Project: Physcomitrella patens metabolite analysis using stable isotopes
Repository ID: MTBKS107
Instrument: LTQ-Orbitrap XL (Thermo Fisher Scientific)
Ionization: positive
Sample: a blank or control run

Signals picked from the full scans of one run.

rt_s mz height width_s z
2594 370.295 3.8e3 15 -
2594 634.416 3.6e3 75 -
2597 352.233 1.1e4 670 -
2597 568.479 4.4e3 64 -
2599 585.203 9.5e3 584 -
2599 449.294 4.2e3 387 -
2599 354.285 4.0e3 21 -
2599 458.348 3.9e3 152 -
2599 318.228 3.9e3 80 -
2599 248.059 3.5e3 49 -
2599 523.331 3.4e3 31 -
2599 416.337 3.2e3 70 -
2602 602.390 3.9e3 106 -
2602 183.988 3.2e3 41 -
2602 328.285 3.1e3 41 -
2605 466.317 8.5e3 18 -
2605 196.910 3.5e3 65 -
2607 149.045 1.1e4 408 -
2607 358.259 3.2e3 93 -
2610 482.154 1.7e4 526 -
2610 294.228 1.4e4 18 -
2610 277.201 8.5e3 18 -
2610 430.389 7.9e3 10 -
2610 322.259 7.8e3 23 -
2610 366.249 5.7e3 428 -
2610 606.349 4.3e3 75 -
2610 710.492 4.0e3 39 -
2610 460.254 3.9e3 52 -
2610 237.185 3.4e3 28 -
2610 544.385 3.3e3 80 -
2610 710.433 3.2e3 18 -
2610 588.374 3.1e3 57 -
2612 737.519 1.7e4 62 1
2612 658.206 6.3e3 231 -
2612 294.243 6.2e3 10 -
2612 664.430 4.1e3 52 -
2612 420.314 4.0e3 80 -
2612 388.306 3.7e3 23 -
2612 464.358 3.6e3 96 -
2612 460.364 3.2e3 46 -
